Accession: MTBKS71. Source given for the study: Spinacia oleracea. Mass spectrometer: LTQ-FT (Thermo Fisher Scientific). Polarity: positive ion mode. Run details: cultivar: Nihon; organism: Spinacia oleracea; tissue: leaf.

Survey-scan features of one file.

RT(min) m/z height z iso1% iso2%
32.41 502.586 1.2e4 - - -
32.41 921.388 1.2e4 - - -
32.41 470.358 9.3e3 - - -
32.44 350.117 2.6e4 - - -
32.44 795.418 8.9e3 - - -
32.44 691.083 8.7e3 - - -
32.50 236.184 2.7e4 - - -
32.50 541.617 9.4e3 - - -
32.53 541.282 2.7e4 - - -
32.53 308.001 1.4e4 - - -
32.53 460.705 1.0e4 - - -
32.62 1004.577 1.4e4 - - -
32.68 188.019 8.2e3 - - -
32.74 691.033 1.5e4 - - -
32.74 394.883 8.4e3 - - -
32.76 236.184 2.3e4 - - -
32.76 697.121 1.4e4 1 33 -
32.79 236.183 9.6e3 - - -
32.82 309.998 1.5e4 - - -
32.82 812.420 1.4e4 - - -
32.91 350.117 2.8e4 - - -
32.91 502.564 1.2e4 - - -
32.91 425.248 1.1e4 - - -
32.91 382.030 7.9e3 - - -
32.94 691.019 1.9e4 - - -
32.94 614.239 1.9e4 - - -
32.94 921.349 1.1e4 - - -
33.03 308.001 1.4e4 - - -
33.03 552.826 1.4e4 - - -
33.03 394.878 1.1e4 - - -
33.06 487.291 2.3e4 1 31 -
33.06 469.280 2.2e4 - - -
33.06 1257.621 1.8e4 1 49 -
33.06 671.326 1.2e4 - - -
33.10 789.773 1.5e4 - - -
33.10 425.267 1.2e4 - - -
33.10 394.892 1.2e4 - - -
33.10 460.706 1.1e4 - - -
33.10 921.389 1.1e4 - - -
33.10 1105.664 1.1e4 - - -
33.10 667.131 9.7e3 - - -
33.10 470.358 8.9e3 - - -
33.16 236.184 2.3e4 - - -
33.16 541.615 9.1e3 - - -
33.28 614.276 1.5e4 - - -
33.28 552.850 1.4e4 - - -
33.28 394.896 8.8e3 - - -
33.28 460.710 8.4e3 - - -
33.31 789.776 1.3e4 - - -
33.31 1382.063 1.0e4 - - -
33.31 502.591 9.4e3 - - -
33.31 425.272 8.4e3 - - -
33.31 304.640 7.9e3 - - -
33.34 691.052 2.0e4 - - -
33.34 308.001 1.4e4 - - -
33.34 309.998 1.4e4 - - -
33.34 552.843 1.3e4 - - -
33.34 460.702 8.7e3 - - -
33.37 236.184 2.3e4 - - -
33.40 394.899 1.0e4 - - -
33.40 745.273 9.6e3 - - -
33.46 541.282 2.1e4 - - -
33.46 309.998 1.3e4 - - -
33.46 681.147 8.0e3 - - -
33.49 697.141 1.8e4 1 26 -
33.49 691.073 1.6e4 - - -
33.49 921.421 9.7e3 - - -
33.49 304.640 8.7e3 - - -
33.49 691.091 8.2e3 - - -
33.52 691.079 1.6e4 - - -
33.52 789.798 1.4e4 - - -
33.52 381.036 1.3e4 - - -
33.52 308.001 1.3e4 - - -
33.52 502.605 1.1e4 - - -
33.52 1105.697 1.1e4 - - -
33.52 425.285 1.1e4 - - -
33.52 368.579 8.4e3 - - -
33.61 236.184 2.0e4 1 12 -
33.61 691.098 1.3e4 - - -
33.61 460.724 8.3e3 - - -
33.61 378.030 8.2e3 - - -
33.61 394.918 8.0e3 - - -
33.67 671.326 1.9e4 1 31 -
33.67 631.334 1.7e4 - - -
33.67 324.671 1.5e4 - - -
33.67 1257.620 1.4e4 1 76 -
33.67 1134.589 1.3e4 2 147 -
33.67 687.300 1.2e4 - - -
33.67 325.238 1.1e4 - - -
33.70 309.998 1.3e4 - - -
33.73 425.247 9.0e3 - - -
33.73 502.565 8.5e3 - - -
33.73 382.030 7.9e3 - - -
33.73 552.831 7.8e3 - - -
33.76 614.266 1.5e4 - - -
33.76 691.047 1.5e4 - - -
33.76 552.840 1.3e4 - - -
33.76 394.889 9.8e3 - - -
33.76 921.383 9.0e3 - - -
33.79 614.291 1.9e4 - - -
33.79 502.602 1.2e4 - - -
33.79 425.280 1.1e4 - - -
33.82 651.135 1.5e4 - - -
33.82 394.905 1.2e4 - - -
33.85 236.184 2.0e4 - - -
33.85 460.712 1.3e4 - - -
33.85 425.272 1.1e4 - - -
33.85 382.030 9.3e3 - - -
33.85 368.571 9.2e3 - - -
33.88 309.998 1.6e4 - - -
33.91 691.097 9.3e3 - - -
33.91 541.615 9.3e3 - - -
33.94 614.262 1.1e4 - - -
33.94 552.834 9.8e3 - - -
33.94 502.582 8.6e3 - - -
33.94 394.883 8.2e3 - - -
33.97 394.899 1.2e4 - - -
34.00 631.334 9.1e3 - - -
34.00 449.267 8.7e3 - - -
34.00 189.017 7.9e3 - - -
34.03 236.184 2.5e4 - - -
34.03 541.282 2.4e4 - - -
34.03 309.998 1.4e4 - - -
34.06 350.117 2.7e4 - - -
34.06 469.354 2.6e4 - - -
34.06 821.418 2.1e4 1 36 -
34.06 552.851 1.8e4 - - -
34.06 308.001 1.7e4 - - -
34.06 856.455 9.6e3 1 46 -
34.09 691.061 2.1e4 - - -
34.09 614.278 1.8e4 - - -
34.09 236.183 1.2e4 1 21 -
34.09 502.594 1.2e4 - - -
34.09 1105.679 1.1e4 - - -
34.09 921.408 1.0e4 - - -
34.18 304.640 8.6e3 - - -
34.21 361.092 2.5e4 - - -
34.21 614.289 1.5e4 - - -
34.21 460.721 8.3e3 - - -
34.24 345.061 8.3e3 - - -
34.30 236.184 2.5e4 - - -
34.30 913.481 2.2e4 1 33 -
34.30 552.853 1.1e4 - - -
34.33 1276.424 1.0e4 - - -
34.33 614.300 9.6e3 - - -
34.33 382.030 7.9e3 - - -
34.36 789.781 1.7e4 - - -
34.36 394.896 1.5e4 - - -
34.36 921.398 1.2e4 - - -
34.36 1021.935 1.1e4 - - -
34.36 368.572 9.5e3 - - -
34.39 614.266 1.4e4 - - -
34.39 541.617 9.5e3 - - -
34.42 448.247 1.8e4 1 29 -
34.42 502.586 9.2e3 - - -
34.42 781.439 9.2e3 - - -
34.42 1021.743 8.1e3 - - -
34.45 309.998 1.4e4 - - -
34.54 691.044 1.5e4 - - -
34.54 789.758 1.3e4 - - -
34.54 552.840 1.2e4 - - -
34.54 381.036 1.1e4 - - -
34.54 394.888 9.2e3 - - -
34.54 425.264 8.5e3 - - -
34.54 460.699 8.3e3 - - -
34.57 551.353 1.8e4 - - -
34.57 308.001 1.3e4 - - -
34.60 236.184 2.3e4 - - -
34.60 614.281 1.5e4 - - -
34.60 552.858 1.4e4 - - -
34.60 309.998 1.2e4 - - -
34.60 425.278 9.3e3 - - -
34.63 691.070 1.8e4 - - -
34.63 614.287 1.8e4 - - -
34.63 789.789 1.6e4 - - -
34.63 394.902 1.2e4 - - -
34.63 502.601 1.1e4 - - -
34.63 1105.686 9.3e3 - - -
34.66 460.716 1.1e4 - - -
34.66 1382.092 1.1e4 - - -
34.69 856.455 2.6e4 1 51 -
34.69 677.376 1.5e4 - - -
34.75 614.268 1.4e4 - - -
34.75 552.843 1.3e4 - - -
34.75 789.768 1.2e4 - - -
34.75 502.584 1.0e4 - - -
34.75 425.267 1.0e4 - - -
34.75 842.419 9.5e3 1 49 -
34.78 614.259 1.7e4 - - -
34.78 691.046 1.6e4 - - -
34.78 552.833 1.5e4 - - -
34.78 502.577 9.6e3 - - -
34.78 460.701 9.0e3 - - -
34.78 425.259 8.9e3 - - -
34.81 309.998 1.4e4 - - -
34.81 394.890 1.0e4 - - -
34.81 304.640 8.0e3 2 39 -
34.84 614.294 1.4e4 - - -
34.84 691.083 1.4e4 - - -
34.84 502.613 9.1e3 - - -
